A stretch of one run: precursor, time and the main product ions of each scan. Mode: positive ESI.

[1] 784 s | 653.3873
MZ  INTENSITY
653.387  1000
637.085  49
429.087  63
415.037  46
371.096  87
361.026  45
356.073  118
355.071  146
325.184  44
299.058  67
268.978  83
249.083  65
241.106  49
239.095  107
207.031  58
194.124  41
190.898  49
149.047  49

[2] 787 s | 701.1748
MZ  INTENSITY
701.174  1000
699.430  89
699.242  78
699.184  32
698.988  33
698.416  197
697.629  31
697.413  225
563.076  35
515.405  29
372.098  41
355.070  46
345.142  33
299.060  41
265.018  36
223.067  29
207.032  29
184.073  407

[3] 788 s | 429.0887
MZ  INTENSITY
429.085  557
427.305  398
427.226  267
414.298  226
360.027  498
359.029  1000
344.978  421
342.999  380
336.328  244
207.036  290
184.073  557
167.109  240
167.055  321
149.043  475
147.065  416
137.128  222
107.085  294
91.059  299

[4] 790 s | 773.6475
MZ  INTENSITY
773.647  99
693.990  111
371.107  47
355.066  91
342.016  21
299.057  70
281.055  33
252.099  32
251.100  36
225.043  57
224.064  24
223.065  25
214.009  21
207.033  26
185.077  70
184.074  1000
124.999  31

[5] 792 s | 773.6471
MZ  INTENSITY
773.655  93
770.681  28
693.991  55
503.106  37
371.096  31
355.071  107
299.063  50
281.052  42
267.998  33
267.124  22
229.002  23
225.044  40
185.077  27
184.073  1000
149.043  32
143.083  29
125.000  48
86.097  43

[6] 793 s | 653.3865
MZ  INTENSITY
653.387  1000
651.197  28
577.128  32
488.254  37
415.037  35
359.033  38
356.072  39
355.072  123
301.061  29
299.058  65
285.008  55
239.098  67
223.101  28
217.120  27
184.076  30
149.051  29
121.094  34
75.026  30

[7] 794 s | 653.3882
MZ  INTENSITY
653.384  1000
651.340  53
651.187  46
635.559  31
617.559  31
608.347  35
419.994  31
355.054  61
299.064  93
286.004  35
249.102  39
246.081  33
225.042  72
199.080  33
171.089  37
155.071  58
140.042  31
137.008  42

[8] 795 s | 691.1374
MZ  INTENSITY
691.138  1000
688.183  38
585.437  28
431.088  51
373.093  42
371.099  33
358.068  26
357.068  72
301.062  65
300.061  46
299.060  52
298.081  28
281.052  43
226.044  34
225.042  106
224.063  38
223.061  51
207.039  27

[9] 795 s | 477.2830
MZ  INTENSITY
477.285  1000
475.396  62
447.230  53
433.437  55
419.238  76
403.179  53
364.173  68
363.189  51
235.132  47
225.063  63
221.113  51
182.127  50
165.090  64
156.991  47
155.029  58
141.077  57
97.066  67
89.056  63

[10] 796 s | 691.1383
MZ  INTENSITY
691.138  1000
689.186  17
688.179  25
373.096  38
372.101  34
371.104  29
357.071  47
356.071  31
355.069  29
301.061  30
300.063  25
299.059  31
298.086  19
297.084  26
266.996  16
225.042  42
223.061  31
207.032  20

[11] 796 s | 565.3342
MZ  INTENSITY
565.332  1000
563.347  67
523.265  46
477.000  58
333.134  44
330.912  39
311.134  42
307.108  42
283.298  42
282.281  117
281.294  75
264.045  37
235.127  39
214.080  37
184.075  87
169.087  39
155.028  42
126.103  41

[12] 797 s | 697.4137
MZ  INTENSITY
697.414  504
695.134  639
694.137  1000
693.136  82
603.684  23
388.286  21
358.819  26
355.073  37
299.058  37
271.117  28
191.903  27
135.036  21

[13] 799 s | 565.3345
MZ  INTENSITY
565.334  1000
563.348  35
563.112  35
453.220  50
429.226  31
310.311  60
283.276  35
282.277  103
185.080  27
169.050  28
155.033  30
149.044  37
147.065  27
141.052  33
139.075  29
126.032  29
123.041  47
85.101  27

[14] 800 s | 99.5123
MZ  INTENSITY
97.010  1000
88.005  367
87.862  50
80.940  174
79.994  183
78.998  128

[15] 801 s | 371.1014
MZ  INTENSITY
371.100  103
369.389  50
357.069  156
356.071  315
355.072  1000
303.024  44
299.061  122
287.007  83
286.013  96
285.011  331
283.030  28
281.051  35
268.978  122
268.003  44
266.999  120
250.968  50
167.053  55
91.058  123

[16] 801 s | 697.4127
MZ  INTENSITY
697.413  1000
695.143  595
694.133  527
505.118  67
504.112  49
503.098  85
415.041  60
359.028  52
327.967  67
326.965  55
299.059  137
285.019  57
281.050  71
271.158  49
225.034  49
190.904  50
184.073  92
161.098  63

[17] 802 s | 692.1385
MZ  INTENSITY
692.138  1000
690.466  52
690.216  38
689.168  83
503.100  45
433.094  39
374.102  39
373.100  66
372.103  92
358.063  51
303.019  36
299.059  118
297.084  38
281.059  57
225.043  44
223.063  73
210.009  37
190.901  88

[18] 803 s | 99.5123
MZ  INTENSITY
97.012  1000
93.002  219
88.005  335
80.940  160

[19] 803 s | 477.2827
MZ  INTENSITY
477.280  1000
475.332  66
416.905  57
414.234  52
363.165  64
352.818  50
309.106  57
295.149  46
274.911  53
267.147  61
251.039  51
229.110  52
225.036  64
219.173  46
157.086  48
123.116  61
113.054  53
96.055  52

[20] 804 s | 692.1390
MZ  INTENSITY
692.142  1000
690.468  79
690.182  88
689.145  138
503.112  104
376.104  72
301.055  90
299.060  193
297.088  75
287.006  75
267.011  95
227.055  74
224.065  80
223.064  101
190.900  137
167.055  92
155.030  113
133.083  76

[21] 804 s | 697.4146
MZ  INTENSITY
697.414  1000
695.133  78
694.113  76
505.094  41
503.104  61
463.424  36
345.704  33
299.064  73
285.009  34
281.051  50
265.029  37
227.050  50
184.077  58
183.174  35
177.159  33
149.043  68
147.067  54
137.055  39

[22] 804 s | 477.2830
MZ  INTENSITY
477.284  1000
475.753  37
475.372  76
475.217  51
443.382  47
363.178  53
325.191  50
308.187  38
279.190  42
275.945  40
265.147  49
249.117  62
233.114  48
177.989  39
165.165  45
152.062  50
107.085  40
89.060  56

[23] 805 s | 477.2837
MZ  INTENSITY
477.284  1000
475.391  60
475.303  56
474.347  99
441.122  46
419.235  57
375.177  39
365.188  38
364.190  58
307.106  50
302.829  38
209.169  54
190.901  44
184.072  43
175.056  47
171.005  51
162.042  46
123.016  36

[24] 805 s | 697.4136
MZ  INTENSITY
697.415  1000
610.950  32
504.106  41
503.104  109
362.026  30
360.159  36
359.025  32
343.141  32
311.143  37
299.062  194
295.097  38
282.066  33
281.057  80
251.095  35
239.096  46
177.097  33
159.119  90
149.046  50

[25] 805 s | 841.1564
MZ  INTENSITY
841.155  1000
839.640  86
838.635  115
445.128  57
429.087  54
360.045  53
359.034  56
357.071  127
356.075  75
355.064  168
342.019  49
299.062  222
225.045  141
223.069  57
184.073  485
168.061  53
149.047  120
125.001  63

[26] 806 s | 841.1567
MZ  INTENSITY
841.154  1000
838.631  190
504.110  135
431.085  144
401.001  136
360.030  143
359.035  151
356.072  236
355.066  216
326.963  116
299.064  293
284.032  124
251.097  224
239.097  132
225.040  225
223.064  510
207.032  260
184.074  986

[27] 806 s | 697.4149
MZ  INTENSITY
697.417  1000
695.114  59
694.151  63
503.103  97
449.352  51
429.086  63
355.070  54
344.989  70
300.069  84
299.064  265
271.150  57
217.051  59
184.069  54
173.134  60
167.049  97
159.113  110
147.065  65
139.075  48

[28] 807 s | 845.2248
MZ  INTENSITY
843.152  568
842.148  638
841.161  509
808.005  573
418.995  255
359.026  320
356.074  456
355.070  1000
299.064  719
285.010  269
281.050  250
251.095  642
239.092  332
225.042  425
223.063  404
207.033  260
184.074  449
149.044  292

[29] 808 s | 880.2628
MZ  INTENSITY
446.132  216
445.119  485
429.088  333
373.097  359
372.102  478
371.103  880
359.028  660
356.072  196
355.072  1000
299.060  697
285.011  561
281.050  318
266.999  291
265.021  207
225.041  315
223.062  216
167.055  207
149.046  252

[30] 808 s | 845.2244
MZ  INTENSITY
843.152  515
842.147  318
841.149  330
808.003  452
429.085  235
359.025  226
357.069  222
356.073  338
355.070  1000
300.063  270
299.061  430
285.012  301
281.054  226
251.096  711
239.095  487
225.041  536
184.075  468
149.043  429

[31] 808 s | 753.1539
MZ  INTENSITY
753.152  1000
751.504  40
751.286  29
751.243  32
751.110  55
416.986  28
400.991  33
355.067  48
352.866  37
300.061  36
285.015  55
239.097  37
226.049  40
225.041  30
224.051  28
223.064  32
184.076  46
149.045  31

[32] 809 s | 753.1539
MZ  INTENSITY
753.152  1000
751.475  28
738.197  29
436.188  28
375.108  28
373.097  48
355.065  36
325.240  28
299.061  72
293.093  27
286.013  34
285.002  32
244.845  28
239.093  32
225.045  70
209.034  31
184.063  36
139.110  36

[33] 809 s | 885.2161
MZ  INTENSITY
885.215  1000
627.526  104
431.098  121
373.102  184
372.102  237
371.101  160
359.031  105
357.073  157
356.079  146
355.079  133
341.309  146
301.062  104
299.064  187
268.002  135
267.005  219
225.042  139
209.026  157
167.057  152

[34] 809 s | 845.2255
MZ  INTENSITY
843.156  798
842.153  984
841.150  601
807.995  1000
429.089  189
359.024  271
356.073  168
355.073  735
299.063  446
285.007  233
281.054  177
251.096  570
239.098  253
225.042  256
223.065  168
207.035  188
184.075  300
149.045  192

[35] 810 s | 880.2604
MZ  INTENSITY
447.125  170
445.119  316
429.088  265
373.081  291
372.103  392
371.103  564
359.035  203
357.067  217
356.073  349
355.071  1000
300.065  308
299.062  444
286.007  265
285.008  272
267.001  261
239.099  152
225.047  227
223.063  287

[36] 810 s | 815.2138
MZ  INTENSITY
813.690  127
429.091  118
359.028  121
357.067  232
356.071  334
355.071  900
301.059  107
300.066  118
299.061  562
285.009  240
281.050  135
266.999  115
240.095  111
239.095  421
225.043  198
184.073  1000
167.056  151
149.045  129

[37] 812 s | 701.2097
MZ  INTENSITY
701.209  1000
699.436  39
699.200  60
698.421  98
697.418  177
549.042  47
523.117  35
371.105  71
359.029  38
301.068  49
299.065  63
284.033  39
282.053  50
239.099  35
184.073  344
169.908  36
169.070  35
149.044  37

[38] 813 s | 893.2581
MZ  INTENSITY
445.121  268
429.087  183
372.105  154
371.102  413
359.029  336
357.069  207
356.071  369
355.070  1000
300.062  164
299.062  516
285.010  346
281.051  205
266.998  229
239.095  200
225.043  251
223.064  205
167.056  165
149.045  186

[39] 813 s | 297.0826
MZ  INTENSITY
285.045  269
285.028  218
284.027  234
283.032  1000
282.052  223
281.047  843
267.999  355
266.999  604
265.947  259
265.017  350
248.988  269
229.141  223
227.026  310
192.006  228
191.001  274
176.148  218
175.109  208
119.087  234

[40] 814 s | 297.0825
MZ  INTENSITY
297.084  133
295.152  180
285.011  144
284.025  294
283.030  1000
282.055  263
281.049  740
279.252  127
277.925  111
266.995  482
266.023  175
265.022  285
248.990  438
239.201  108
229.005  307
225.043  307
207.032  147
103.857  114

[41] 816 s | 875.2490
MZ  INTENSITY
873.180  154
872.174  191
430.092  157
429.087  267
373.086  170
359.027  255
357.070  264
356.068  337
355.071  1000
301.056  191
300.061  256
299.062  765
285.009  419
266.999  221
239.095  400
225.042  237
167.055  366
149.046  411

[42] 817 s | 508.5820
MZ  INTENSITY
508.583  1000
418.989  21
310.316  22
299.307  35
284.329  27
283.285  64
282.280  305
281.294  68
271.273  119
267.117  20
256.301  31
255.252  76
254.248  338
253.262  51
226.214  23
123.117  20
123.083  26
101.070  22

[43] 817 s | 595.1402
MZ  INTENSITY
357.069  102
356.069  235
355.070  552
301.061  152
300.065  240
299.061  1000
298.078  183
297.083  425
285.011  118
283.030  90
281.052  167
267.001  115
227.039  100
226.045  97
225.043  534
224.065  115
223.065  352
207.030  121

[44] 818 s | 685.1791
MZ  INTENSITY
685.179  1000
430.090  49
429.089  80
371.102  59
361.016  32
359.030  29
356.069  31
355.072  50
299.062  40
297.084  27
286.007  23
285.013  38
281.052  42
267.002  26
225.043  51
223.064  71
167.057  33
149.044  48

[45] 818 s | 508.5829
MZ  INTENSITY
508.584  1000
505.412  17
327.340  22
310.310  33
300.316  32
299.304  102
284.334  56
283.280  90
282.279  480
281.293  57
272.272  16
271.277  49
256.301  21
255.251  81
254.248  397
253.265  107
227.214  17
226.221  34

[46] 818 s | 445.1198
MZ  INTENSITY
443.331  318
443.241  141
430.085  162
429.087  565
362.020  100
361.033  213
360.030  292
359.028  1000
356.071  158
355.080  119
344.988  92
343.006  305
301.057  117
225.045  527
167.056  207
149.046  226
131.037  132
91.058  339

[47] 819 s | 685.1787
MZ  INTENSITY
685.178  1000
445.122  46
431.097  25
430.088  54
429.091  81
372.106  45
371.098  55
359.026  91
356.068  37
355.073  82
299.063  62
286.010  25
285.009  45
281.050  27
267.000  30
239.096  35
225.044  46
167.055  30

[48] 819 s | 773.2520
MZ  INTENSITY
431.091  214
430.091  342
429.090  1000
373.096  207
372.104  177
371.103  486
359.028  717
357.067  178
356.069  250
355.071  754
341.018  255
299.062  434
285.010  371
239.095  283
225.043  335
223.066  156
184.073  551
149.044  304

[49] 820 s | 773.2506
MZ  INTENSITY
445.122  303
431.088  294
430.089  457
429.089  1000
372.105  167
371.099  538
359.028  580
357.067  187
356.071  216
355.070  789
341.018  187
299.062  441
285.009  307
266.999  238
239.094  227
225.043  333
184.074  405
149.045  200

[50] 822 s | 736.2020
MZ  INTENSITY
736.198  1000
432.092  349
431.086  420
430.088  164
374.103  231
373.098  260
372.108  209
361.028  175
360.034  170
357.067  276
355.064  182
301.058  160
300.066  230
299.062  262
285.010  165
227.040  168
167.054  174
91.057  160

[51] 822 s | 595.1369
MZ  INTENSITY
373.080  84
357.066  140
356.072  274
355.072  665
301.060  181
300.063  347
299.062  1000
298.085  95
297.084  439
285.012  143
283.033  120
281.052  281
267.000  140
265.019  120
225.043  480
224.066  126
223.064  434
207.033  166

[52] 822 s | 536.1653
MZ  INTENSITY
536.163  146
521.136  89
519.141  208
505.108  143
504.110  148
503.108  339
415.038  135
359.028  138
344.975  138
326.964  89
301.064  150
300.062  302
299.063  1000
281.051  238
239.095  79
225.041  106
167.055  133
149.045  145

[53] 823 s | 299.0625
MZ  INTENSITY
299.064  1000
285.030  80
284.051  107
284.032  148
283.039  142
281.045  86
268.999  103
266.999  183
245.136  90
235.203  72
225.061  72
210.007  72
190.997  82
184.076  99
165.094  72
148.965  80
123.084  152
83.047  74

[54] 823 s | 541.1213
MZ  INTENSITY
541.122  1000
539.179  14
523.124  8
522.148  8
521.138  11
507.106  14
506.108  16
505.107  46
417.046  16
302.059  7
301.059  48
300.068  21
299.063  41
285.026  12
225.046  7
223.057  8
167.053  14
149.042  9

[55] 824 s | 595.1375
MZ  INTENSITY
357.066  93
356.073  263
355.071  577
301.061  187
300.063  308
299.061  1000
298.085  127
297.083  423
285.009  164
283.031  125
281.051  250
266.998  99
227.026  74
226.045  99
225.044  374
224.065  89
223.064  305
207.032  112

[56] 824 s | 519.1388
MZ  INTENSITY
504.109  61
503.110  92
415.038  95
359.033  85
344.976  146
326.967  85
301.061  134
300.063  217
299.062  1000
283.033  141
281.052  194
265.020  109
239.093  78
225.042  341
223.064  400
207.033  76
167.057  227
149.045  181

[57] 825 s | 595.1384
MZ  INTENSITY
373.078  91
357.070  78
356.072  180
355.070  482
301.060  74
300.062  216
299.062  1000
298.081  111
297.083  392
285.011  143
283.029  75
282.054  86
281.052  136
266.998  116
251.093  72
225.042  353
224.066  92
223.065  274

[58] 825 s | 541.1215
MZ  INTENSITY
541.121  1000
539.156  8
521.134  11
506.105  12
505.109  28
417.037  16
361.024  6
302.062  10
301.059  38
300.067  14
299.062  24
283.048  6
281.054  6
239.090  7
223.062  7
169.055  7
167.055  13
149.046  9

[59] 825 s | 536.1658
MZ  INTENSITY
536.169  120
521.138  79
520.140  132
519.140  225
505.107  180
504.108  208
503.108  364
416.035  76
415.039  196
359.027  74
344.977  98
301.061  202
300.063  317
299.062  1000
281.049  176
167.056  193
149.045  136
147.068  66

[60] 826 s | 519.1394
MZ  INTENSITY
504.115  81
503.109  156
416.034  77
415.038  207
344.976  126
326.964  85
301.061  184
300.063  319
299.062  1000
283.032  122
281.052  220
266.998  72
239.094  108
225.043  217
223.064  191
207.031  95
167.055  303
149.045  187

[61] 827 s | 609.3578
MZ  INTENSITY
609.361  1000
607.324  37
503.107  37
359.161  32
323.300  31
310.306  55
299.060  42
283.047  29
253.103  34
252.091  71
251.094  167
227.051  45
225.043  117
223.062  64
207.034  37
149.044  31
133.976  28
123.083  37

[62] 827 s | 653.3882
MZ  INTENSITY
653.383  1000
608.208  35
607.330  47
549.017  30
460.958  35
415.039  40
371.097  30
359.031  37
299.061  54
253.095  33
252.101  70
251.098  175
225.046  109
223.065  89
208.033  53
207.031  30
167.059  60
89.059  45

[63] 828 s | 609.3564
MZ  INTENSITY
609.361  1000
607.320  33
606.423  31
371.110  28
360.030  24
310.311  24
301.059  35
299.062  49
253.092  27
252.094  82
251.095  171
228.023  31
225.041  103
223.064  23
208.027  39
207.030  23
193.083  23
167.056  32

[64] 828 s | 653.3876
MZ  INTENSITY
653.386  1000
607.198  36
547.173  29
415.038  76
344.970  29
300.063  65
299.062  48
287.137  31
265.021  53
251.096  155
227.043  61
225.041  45
207.032  38
184.068  34
171.013  42
167.056  48
149.043  47
133.087  45

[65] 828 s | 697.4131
MZ  INTENSITY
697.413  1000
695.528  45
694.485  34
694.401  35
693.483  34
481.102  32
471.045  34
447.227  44
381.232  30
288.116  29
264.273  32
257.190  34
225.048  49
184.075  43
183.067  29
175.073  34
158.993  39
117.096  29

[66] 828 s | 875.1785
MZ  INTENSITY
637.089  718
460.956  282
431.094  215
429.091  542
416.031  273
415.046  481
359.023  450
355.072  1000
300.065  240
299.060  939
285.010  213
281.050  304
239.095  680
225.043  414
193.082  251
184.073  315
167.055  428
147.067  232

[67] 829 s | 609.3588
MZ  INTENSITY
609.357  1000
606.429  26
549.324  23
503.106  23
301.059  25
299.061  45
281.052  26
253.094  66
252.097  39
251.096  194
228.029  23
227.028  32
226.050  35
225.044  36
223.064  84
207.031  25
190.901  23
149.046  24

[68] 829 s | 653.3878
MZ  INTENSITY
653.384  1000
650.447  39
637.094  38
617.600  26
608.206  38
607.320  34
541.275  33
299.061  53
281.041  29
252.099  41
251.094  138
228.086  27
225.048  49
195.092  37
167.053  29
123.045  28
90.064  28
83.086  29

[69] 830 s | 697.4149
MZ  INTENSITY
697.413  1000
695.551  103
661.128  39
654.452  41
625.312  41
479.967  43
391.299  36
371.113  36
355.073  47
353.799  41
311.119  62
299.069  50
255.094  36
225.104  40
208.119  36
205.117  36
177.056  46
155.068  36

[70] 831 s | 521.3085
MZ  INTENSITY
521.306  1000
519.271  30
507.495  38
505.098  57
437.980  29
415.042  29
410.171  29
301.095  41
299.062  101
284.328  32
281.051  38
240.837  27
225.042  37
223.063  54
199.053  29
187.904  30
171.010  29
151.044  27

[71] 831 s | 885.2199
MZ  INTENSITY
885.222  1000
882.544  133
843.994  135
843.963  137
565.990  125
433.173  109
429.109  99
375.096  103
355.066  173
301.054  111
299.068  159
285.017  137
253.092  109
251.097  185
246.906  101
225.051  113
223.065  435
149.053  99

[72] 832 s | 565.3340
MZ  INTENSITY
565.337  1000
563.471  16
563.330  38
562.317  16
546.706  16
310.312  35
282.280  52
274.191  15
249.099  15
243.082  17
196.109  14
181.086  19
179.068  19
178.903  16
177.057  18
155.035  15
143.007  15
137.065  29

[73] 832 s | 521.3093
MZ  INTENSITY
521.312  1000
519.306  43
505.281  30
450.745  30
330.839  33
326.967  41
299.064  131
281.053  70
239.130  29
226.046  34
225.042  94
223.111  30
223.065  45
207.033  43
190.904  49
155.034  30
151.040  27
85.086  33

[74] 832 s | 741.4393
MZ  INTENSITY
741.445  1000
739.354  85
503.105  191
402.967  104
371.098  132
355.068  228
300.064  107
299.064  236
285.012  160
283.033  138
281.050  107
268.975  119
266.996  88
239.096  264
225.046  197
221.086  85
149.049  84
91.056  112

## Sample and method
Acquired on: maXis 4G
This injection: run type: blank
Title: Nobel twin study blood plasma
Repository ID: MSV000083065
